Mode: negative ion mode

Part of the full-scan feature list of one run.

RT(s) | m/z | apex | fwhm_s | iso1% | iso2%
224 | 306.083 | 1.7e1 | 4 | - | -
224 | 501.124 | 8.6e1 | 3 | - | -
224 | 448.047 | 2.9e1 | 6 | - | -
224 | 828.112 | 2.9e1 | 4 | - | -
224 | 277.065 | 2.2e1 | 3 | - | -
225 | 593.154 | 8.0e1 | 3 | - | -
225 | 1139.217 | 7.3e1 | 2 | - | -
225 | 777.203 | 4.1e1 | 5 | - | -
225 | 137.007 | 3.6e1 | 11 | - | -
225 | 101.025 | 3.0e1 | 5 | - | -
225 | 400.072 | 7.8e1 | 3 | - | -
225 | 784.137 | 6.0e1 | 4 | 34 | -
225 | 161.043 | 4.7e1 | 3 | - | -
226 | 435.812 | 1.2e1 | 3 | - | -
227 | 909.084 | 5.5e1 | 2 | - | -
227 | 920.037 | 3.1e1 | 3 | - | -
227 | 439.079 | 2.9e1 | 3 | - | -
227 | 504.036 | 2.5e1 | 4 | - | -
227 | 927.043 | 5.1e1 | 2 | - | -
227 | 531.956 | 4.2e1 | 3 | - | -
227 | 435.383 | 1.6e1 | 3 | - | -
227 | 115.919 | 1.3e1 | 4 | - | -
228 | 583.205 | 2.7e1 | 3 | - | -
228 | 784.128 | 3.8e1 | 4 | - | -
230 | 506.043 | 9.1e1 | 2 | - | -
230 | 1206.288 | 6.4e1 | 4 | - | -
230 | 400.099 | 5.7e1 | 2 | - | -
230 | 793.208 | 5.7e1 | 4 | - | -
230 | 277.073 | 5.5e1 | 5 | - | -
230 | 1599.415 | 4.1e1 | 2 | - | -
230 | 836.147 | 3.5e1 | 4 | - | -
230 | 449.042 | 2.0e1 | 3 | - | -
230 | 971.065 | 1.1e1 | 4 | - | -
230 | 809.200 | 9.4e1 | 3 | - | -
230 | 795.188 | 9.3e1 | 4 | - | -
230 | 807.202 | 9.3e1 | 3 | - | -
230 | 179.069 | 8.8e1 | 2 | - | -
230 | 1181.314 | 7.6e1 | 3 | - | -
230 | 473.090 | 7.1e1 | 3 | - | -
230 | 116.927 | 7.0e1 | 6 | - | -
230 | 367.105 | 6.2e1 | 4 | - | -
230 | 526.039 | 6.1e1 | 4 | - | -
230 | 385.576 | 5.2e1 | 2 | - | -
230 | 867.175 | 5.1e1 | 3 | - | -
230 | 896.106 | 4.4e1 | 3 | - | -
230 | 600.084 | 3.6e1 | 4 | - | -
230 | 835.172 | 2.5e1 | 3 | - | -
230 | 611.150 | 2.4e1 | 4 | - | -
230 | 371.098 | 2.4e1 | 3 | - | -
230 | 535.048 | 1.9e1 | 4 | - | -
231 | 401.106 | 3.5e1 | 2 | - | -
231 | 970.076 | 2.6e1 | 4 | - | -
231 | 134.865 | 1.2e1 | 3 | - | -
231 | 784.137 | 3.7e1 | 6 | - | -
231 | 520.002 | 3.5e1 | 5 | - | -
231 | 305.964 | 2.1e1 | 5 | - | -
232 | 581.184 | 7.6e1 | 4 | - | -
232 | 629.966 | 2.7e1 | 4 | - | -
232 | 539.030 | 2.5e1 | 5 | - | -
232 | 521.176 | 6.2e1 | 4 | - | -
232 | 567.070 | 2.1e1 | 4 | - | -
233 | 368.929 | 2.1e1 | 3 | - | -
234 | 762.047 | 5.7e1 | 2 | - | -
234 | 259.009 | 5.5e1 | 4 | - | -
234 | 578.984 | 3.1e1 | 3 | - | -
234 | 911.182 | 1.4e1 | 4 | - | -
235 | 879.174 | 9.3e1 | 3 | - | -
235 | 993.090 | 8.1e1 | 3 | - | -
235 | 475.049 | 8.0e1 | 3 | - | -
235 | 547.997 | 5.7e1 | 4 | - | -
235 | 248.846 | 5.5e1 | 3 | - | -
235 | 995.098 | 5.3e1 | 3 | - | -
235 | 152.896 | 3.3e1 | 2 | - | -
235 | 527.055 | 3.3e1 | 4 | - | -
235 | 559.023 | 2.1e1 | 3 | - | -
235 | 331.023 | 2.0e1 | 4 | - | -
235 | 387.024 | 1.9e1 | 4 | - | -
235 | 877.166 | 8.8e1 | 3 | - | -
235 | 525.049 | 8.0e1 | 3 | - | -
235 | 547.026 | 4.2e1 | 2 | - | -
235 | 695.122 | 4.2e1 | 3 | - | -
235 | 791.078 | 2.6e1 | 4 | - | -
235 | 515.024 | 2.5e1 | 4 | - | -
235 | 421.050 | 2.1e1 | 5 | - | -
235 | 663.112 | 1.6e1 | 3 | - | -
235 | 696.140 | 1.5e1 | 4 | - | -
236 | 771.201 | 5.6e1 | 3 | - | -
237 | 650.086 | 7.8e1 | 5 | - | -
237 | 772.215 | 2.0e1 | 3 | - | -
237 | 521.021 | 1.8e1 | 5 | - | -
237 | 341.104 | 8.0e1 | 3 | - | -
237 | 507.114 | 6.9e1 | 3 | - | -
237 | 208.038 | 2.7e1 | 3 | - | -
237 | 553.164 | 2.4e1 | 7 | - | -
238 | 917.243 | 7.2e1 | 5 | 39 | -
238 | 916.103 | 3.6e1 | 4 | - | -
238 | 224.066 | 9.2e1 | 5 | - | -
238 | 447.048 | 7.3e1 | 3 | - | -
238 | 473.999 | 6.1e1 | 3 | - | -
238 | 221.083 | 4.4e1 | 3 | - | -
238 | 822.142 | 4.3e1 | 4 | - | -
238 | 1125.309 | 3.1e1 | 5 | - | -
238 | 440.035 | 3.0e1 | 3 | - | -
238 | 207.050 | 1.9e1 | 3 | - | -
238 | 183.018 | 1.3e1 | 7 | - | -
239 | 791.180 | 9.4e1 | 3 | - | -
239 | 325.093 | 8.7e1 | 4 | - | -
239 | 420.051 | 8.1e1 | 8 | - | -
239 | 769.213 | 7.6e1 | 4 | - | -
239 | 793.187 | 7.3e1 | 4 | - | -
239 | 427.101 | 5.9e1 | 3 | - | -
239 | 306.078 | 5.3e1 | 4 | - | -
239 | 739.204 | 4.8e1 | 5 | - | -
239 | 436.048 | 4.3e1 | 7 | - | -
239 | 137.006 | 3.3e1 | 5 | - | -
239 | 473.084 | 2.1e1 | 2 | - | -
239 | 565.169 | 1.9e1 | 4 | - | -
239 | 819.204 | 1.7e1 | 4 | - | -
239 | 1512.412 | 8.1e1 | 3 | - | -
239 | 779.182 | 6.1e1 | 2 | - | -
239 | 357.134 | 5.7e1 | 3 | - | -
239 | 1078.345 | 4.4e1 | 4 | - | -
239 | 428.004 | 2.5e1 | 3 | - | -
240 | 717.228 | 5.9e1 | 3 | - | -
240 | 1255.342 | 2.2e1 | 4 | - | -
240 | 815.129 | 1.2e1 | 6 | - | -
241 | 836.367 | 9.1e1 | 4 | - | -
241 | 533.051 | 4.5e1 | 4 | - | -
241 | 669.194 | 1.8e1 | 6 | - | -
241 | 435.066 | 1.4e1 | 4 | - | -
241 | 153.090 | 8.4e1 | 3 | - | -
241 | 813.308 | 5.8e1 | 4 | - | -
241 | 486.115 | 4.9e1 | 2 | - | -
241 | 101.024 | 2.6e1 | 3 | - | -
242 | 492.100 | 7.2e1 | 5 | - | -
242 | 307.088 | 5.7e1 | 2 | - | -
242 | 796.310 | 2.2e1 | 4 | - | -
242 | 113.022 | 1.6e1 | 4 | - | -
242 | 195.065 | 6.8e1 | 3 | - | -
242 | 468.002 | 4.2e1 | 4 | - | -
242 | 1029.292 | 2.6e1 | 3 | - | -
242 | 925.319 | 2.2e1 | 5 | - | -
242 | 466.979 | 1.4e1 | 4 | - | -
243 | 355.104 | 6.0e1 | 3 | - | -
243 | 468.995 | 4.6e1 | 3 | - | -
243 | 1007.349 | 4.5e1 | 4 | - | -
243 | 992.353 | 5.8e1 | 3 | - | -
243 | 812.291 | 2.0e1 | 4 | - | -
243 | 771.245 | 1.1e1 | 4 | - | -
244 | 786.225 | 4.7e1 | 3 | - | -
244 | 811.305 | 4.1e1 | 3 | - | -
244 | 681.232 | 4.5e1 | 3 | - | -
244 | 434.054 | 2.7e1 | 5 | - | -
245 | 747.243 | 5.5e1 | 7 | - | -
245 | 507.148 | 2.9e1 | 4 | - | -
245 | 407.181 | 1.2e1 | 4 | - | -
246 | 484.021 | 1.4e1 | 3 | - | -
246 | 748.246 | 2.8e1 | 4 | - | -
246 | 808.118 | 2.0e1 | 5 | - | -
246 | 403.161 | 1.7e1 | 4 | - | -
247 | 737.155 | 1.1e1 | 4 | - | -
247 | 683.249 | 6.1e1 | 3 | - | -
247 | 469.075 | 5.3e1 | 3 | - | -
247 | 521.202 | 4.2e1 | 3 | - | -
247 | 371.100 | 3.2e1 | 3 | - | -
247 | 695.207 | 3.0e1 | 4 | - | -
247 | 199.096 | 1.9e1 | 3 | - | -
247 | 759.221 | 1.4e1 | 5 | - | -
248 | 535.172 | 2.9e1 | 5 | 55 | -
248 | 137.010 | 4.7e1 | 24 | - | -
248 | 552.181 | 4.6e1 | 4 | - | -
248 | 667.185 | 4.5e1 | 7 | - | -
248 | 748.141 | 2.1e1 | 5 | - | -
249 | 103.920 | 1.1e1 | 2 | - | -
249 | 657.159 | 3.0e1 | 5 | 73 | -
249 | 381.085 | 1.3e1 | 5 | - | -
250 | 1359.324 | 3.6e1 | 5 | - | -
250 | 431.185 | 2.7e1 | 5 | - | -
250 | 467.996 | 2.5e1 | 3 | - | -
250 | 462.120 | 2.3e1 | 3 | - | -
250 | 207.028 | 3.6e1 | 3 | - | -
250 | 675.125 | 1.6e1 | 3 | - | -
251 | 1075.404 | 2.3e1 | 4 | - | -
251 | 179.057 | 2.0e1 | 3 | - | -
251 | 960.370 | 1.1e1 | 4 | - | -
251 | 389.119 | 8.7e1 | 6 | - | -
251 | 420.050 | 5.3e1 | 5 | - | -
251 | 730.238 | 1.8e1 | 2 | - | -
251 | 612.124 | 1.4e1 | 5 | - | -
252 | 351.156 | 2.2e1 | 3 | - | -
252 | 534.165 | 3.6e1 | 3 | - | -
252 | 163.038 | 1.7e1 | 5 | - | -
253 | 507.159 | 4.4e1 | 3 | - | -
253 | 989.344 | 1.2e1 | 4 | - | -
253 | 479.062 | 1.2e1 | 3 | - | -
254 | 813.315 | 2.4e1 | 2 | - | -
255 | 385.114 | 3.7e1 | 5 | - | -
255 | 447.067 | 5.7e1 | 3 | - | -
255 | 647.062 | 5.5e1 | 3 | - | -
255 | 811.287 | 1.8e1 | 4 | - | -
256 | 1076.417 | 1.1e1 | 7 | - | -
256 | 1188.308 | 4.8e1 | 3 | - | -
256 | 939.239 | 2.2e1 | 4 | - | -
256 | 376.040 | 2.1e1 | 3 | - | -
256 | 473.001 | 1.2e1 | 3 | - | -
257 | 610.159 | 8.9e1 | 4 | - | -
257 | 969.189 | 8.4e1 | 3 | - | -
257 | 1249.313 | 4.5e1 | 3 | - | -
257 | 416.039 | 3.9e1 | 2 | - | -
257 | 113.022 | 3.6e1 | 3 | - | -
257 | 825.246 | 2.9e1 | 4 | - | -
257 | 337.046 | 2.6e1 | 3 | - | -
257 | 609.174 | 2.4e1 | 3 | - | -
257 | 325.009 | 2.1e1 | 5 | - | -
257 | 421.044 | 9.0e1 | 4 | - | -
257 | 101.024 | 7.5e1 | 4 | - | -
257 | 161.045 | 6.8e1 | 4 | - | -
257 | 447.981 | 4.9e1 | 3 | - | -
257 | 536.959 | 2.6e1 | 4 | - | -
258 | 877.304 | 1.7e1 | 3 | - | -
258 | 857.302 | 2.4e1 | 3 | - | -
258 | 657.153 | 1.5e1 | 4 | - | -
259 | 102.945 | 1.7e1 | 5 | - | -
259 | 115.921 | 1.4e1 | 6 | - | -
259 | 1359.335 | 3.6e1 | 4 | 100 | -
259 | 729.230 | 1.6e1 | 4 | - | -
260 | 535.191 | 8.3e1 | 4 | - | -
260 | 137.006 | 4.3e1 | 10 | - | -
260 | 438.051 | 1.7e1 | 3 | - | -
260 | 306.073 | 1.2e1 | 5 | - | -
260 | 477.062 | 2.8e1 | 3 | - | -
260 | 975.355 | 2.1e1 | 6 | - | -
261 | 901.260 | 4.9e1 | 5 | - | -
261 | 513.210 | 5.5e1 | 3 | - | -
262 | 740.201 | 9.3e1 | 3 | - | -
262 | 943.344 | 8.3e1 | 4 | - | -
262 | 777.261 | 6.3e1 | 4 | - | -
262 | 852.145 | 5.4e1 | 3 | 68 | -
262 | 763.264 | 2.2e1 | 3 | - | -
262 | 807.155 | 1.1e1 | 6 | - | -
262 | 431.103 | 5.1e1 | 4 | - | -
262 | 494.085 | 4.7e1 | 3 | - | -
262 | 761.278 | 2.8e1 | 3 | - | -
262 | 146.936 | 1.2e1 | 4 | - | -
263 | 478.084 | 6.0e1 | 3 | - | -
263 | 528.108 | 1.9e1 | 4 | - | -
263 | 676.244 | 1.7e1 | 7 | - | -
263 | 493.146 | 1.4e1 | 4 | - | -
263 | 476.175 | 7.4e1 | 3 | - | -
263 | 485.110 | 6.9e1 | 4 | - | -
263 | 361.170 | 6.7e1 | 3 | - | -
263 | 179.056 | 6.3e1 | 4 | - | -
263 | 101.024 | 4.6e1 | 3 | - | -
263 | 510.050 | 3.9e1 | 3 | - | -
263 | 161.045 | 2.5e1 | 4 | - | -
263 | 143.034 | 2.3e1 | 4 | - | -
263 | 113.023 | 2.1e1 | 4 | - | -
264 | 518.152 | 4.2e1 | 4 | - | -
264 | 827.295 | 1.6e1 | 5 | - | -
264 | 102.951 | 1.3e1 | 5 | - | -
264 | 698.196 | 2.5e1 | 4 | - | -
265 | 223.067 | 2.4e1 | 7 | - | -
265 | 612.173 | 1.5e1 | 4 | - | -
265 | 768.158 | 2.5e1 | 3 | - | -
266 | 419.132 | 9.2e1 | 4 | - | -
266 | 621.136 | 2.2e1 | 3 | - | -
267 | 102.947 | 1.7e1 | 7 | - | -
268 | 828.301 | 6.0e1 | 3 | - | -
268 | 795.315 | 2.7e1 | 4 | - | -
268 | 432.038 | 2.4e1 | 3 | - | -
268 | 193.052 | 2.2e1 | 3 | - | -
268 | 829.309 | 8.2e1 | 5 | 32 | -
268 | 850.239 | 4.7e1 | 4 | 79 | -
268 | 912.245 | 1.7e1 | 4 | - | -
269 | 420.047 | 4.2e1 | 7 | - | -
269 | 800.305 | 2.3e1 | 3 | - | -
269 | 1275.393 | 7.6e1 | 3 | - | -
270 | 529.978 | 3.9e1 | 3 | - | -
270 | 532.981 | 2.6e1 | 4 | - | -
270 | 547.989 | 6.8e1 | 3 | - | -
270 | 977.103 | 6.7e1 | 3 | - | -
270 | 525.045 | 5.4e1 | 3 | - | -
270 | 285.000 | 4.0e1 | 3 | - | -
270 | 290.979 | 2.4e1 | 2 | - | -
270 | 184.870 | 1.5e1 | 4 | - | -
271 | 1008.047 | 9.3e1 | 3 | - | -
271 | 152.890 | 2.7e1 | 3 | - | -
271 | 224.001 | 2.5e1 | 3 | - | -
271 | 1012.046 | 1.8e1 | 3 | - | -
271 | 926.137 | 5.1e1 | 3 | - | -
271 | 445.038 | 4.4e1 | 4 | - | -
271 | 226.875 | 2.4e1 | 4 | - | -
271 | 146.043 | 1.6e1 | 4 | - | -
271 | 196.887 | 1.3e1 | 4 | - | -
272 | 467.080 | 2.4e1 | 4 | - | -
272 | 611.184 | 5.2e1 | 6 | - | -
272 | 137.009 | 4.6e1 | 47 | - | -
272 | 916.177 | 4.5e1 | 3 | - | -
272 | 612.196 | 2.3e1 | 3 | - | -
272 | 400.076 | 1.7e1 | 5 | - | -
273 | 403.138 | 3.6e1 | 2 | - | -
273 | 289.084 | 2.2e1 | 3 | - | -
273 | 647.020 | 2.7e1 | 3 | - | -
274 | 536.064 | 5.0e1 | 3 | - | -
274 | 511.045 | 4.9e1 | 6 | - | -
274 | 801.309 | 3.3e1 | 3 | - | -
274 | 755.203 | 2.9e1 | 4 | - | -
274 | 492.091 | 1.8e1 | 7 | - | -
274 | 134.867 | 1.3e1 | 5 | - | -
275 | 581.180 | 7.0e1 | 3 | 35 | -
275 | 414.082 | 5.8e1 | 4 | - | -
276 | 591.161 | 3.1e1 | 6 | - | -
276 | 724.194 | 1.9e1 | 5 | - | -
276 | 640.146 | 9.3e1 | 3 | - | -
276 | 645.143 | 6.5e1 | 2 | - | -
276 | 1208.240 | 6.2e1 | 4 | - | -
276 | 729.026 | 2.8e1 | 3 | - | -
276 | 871.321 | 2.3e1 | 4 | - | -
276 | 723.072 | 2.1e1 | 3 | - | -
276 | 718.077 | 1.9e1 | 2 | - | -
276 | 893.181 | 1.7e1 | 2 | - | -
276 | 421.056 | 1.3e1 | 4 | - | -
277 | 667.053 | 5.2e1 | 4 | - | -
277 | 665.120 | 4.7e1 | 3 | - | -
277 | 1158.338 | 3.8e1 | 3 | - | -
277 | 693.109 | 3.8e1 | 4 | - | -
277 | 702.022 | 3.4e1 | 5 | - | -
277 | 669.056 | 2.4e1 | 3 | - | -
277 | 707.094 | 2.3e1 | 5 | - | -
277 | 720.071 | 2.3e1 | 3 | - | -
277 | 577.547 | 1.2e1 | 4 | - | -
277 | 613.138 | 8.4e1 | 4 | - | -
277 | 795.247 | 7.6e1 | 4 | - | -
277 | 603.603 | 5.7e1 | 3 | - | -
277 | 685.072 | 4.7e1 | 4 | - | -
277 | 690.217 | 2.0e1 | 4 | - | -
277 | 778.280 | 1.1e1 | 5 | - | -
278 | 977.380 | 4.8e1 | 5 | - | -
278 | 668.046 | 3.4e1 | 4 | - | -
278 | 1007.346 | 3.2e1 | 4 | - | -
278 | 499.092 | 2.8e1 | 3 | - | -
278 | 1001.337 | 1.2e1 | 6 | - | -
278 | 907.335 | 2.6e1 | 4 | - | -
278 | 628.247 | 2.4e1 | 4 | - | -
278 | 989.339 | 1.5e1 | 5 | - | -
278 | 887.296 | 1.2e1 | 3 | - | -
279 | 991.355 | 5.6e1 | 4 | - | -
279 | 973.331 | 3.0e1 | 3 | - | -
279 | 206.082 | 1.9e1 | 2 | - | -
279 | 978.345 | 1.3e1 | 6 | - | -
279 | 618.107 | 5.0e1 | 4 | - | -
279 | 784.138 | 1.3e1 | 6 | - | -
280 | 427.193 | 9.1e1 | 5 | - | -
280 | 153.091 | 3.5e1 | 4 | - | -
280 | 367.177 | 3.3e1 | 3 | - | -
280 | 449.077 | 1.2e1 | 3 | - | -
281 | 607.168 | 6.9e1 | 4 | - | -
281 | 237.039 | 2.5e1 | 4 | - | -
281 | 755.229 | 1.4e1 | 3 | - | -
281 | 635.267 | 2.3e1 | 5 | - | -
281 | 778.267 | 1.2e1 | 4 | - | -
282 | 803.236 | 4.7e1 | 4 | - | -
282 | 102.949 | 2.1e1 | 9 | - | -
282 | 609.190 | 1.9e1 | 4 | - | -
282 | 518.072 | 1.6e1 | 5 | - | -
282 | 815.254 | 1.2e1 | 4 | - | -
283 | 601.225 | 3.4e1 | 3 | - | -
284 | 161.046 | 3.2e1 | 7 | - | -
284 | 161.042 | 4.3e1 | 3 | - | -
284 | 101.023 | 2.4e1 | 4 | - | -
284 | 183.017 | 1.6e1 | 9 | - | -
285 | 779.274 | 3.1e1 | 3 | - | -
285 | 113.023 | 1.2e1 | 12 | - | -
286 | 207.008 | 3.4e1 | 6 | - | -
286 | 548.168 | 2.8e1 | 3 | - | -
286 | 436.041 | 1.8e1 | 5 | - | -
286 | 162.981 | 1.1e1 | 5 | - | -
287 | 808.271 | 1.4e1 | 2 | - | -
287 | 536.180 | 1.1e1 | 4 | - | -
287 | 371.114 | 5.2e1 | 4 | 25 | -
287 | 855.327 | 4.6e1 | 4 | 43 | -
287 | 103.918 | 1.1e1 | 7 | - | -
288 | 517.061 | 4.0e1 | 3 | - | -
288 | 552.035 | 2.2e1 | 4 | - | -
288 | 811.277 | 1.8e1 | 5 | - | -
288 | 433.201 | 1.5e1 | 6 | - | -
288 | 697.363 | 1.3e1 | 5 | - | -
288 | 221.070 | 1.1e1 | 3 | - | -
288 | 387.167 | 6.1e1 | 2 | 27 | -
288 | 193.049 | 5.5e1 | 8 | - | -
289 | 585.192 | 6.3e1 | 7 | - | -
289 | 477.058 | 3.1e1 | 3 | - | -
289 | 431.193 | 2.6e1 | 4 | - | -
289 | 973.329 | 1.5e1 | 4 | - | -
289 | 345.108 | 4.2e1 | 4 | - | -
289 | 179.058 | 3.6e1 | 4 | - | -
289 | 420.051 | 2.6e1 | 6 | - | -
289 | 539.335 | 2.5e1 | 5 | - | -
289 | 983.332 | 1.6e1 | 4 | - | -
289 | 665.652 | 1.4e1 | 3 | - | -
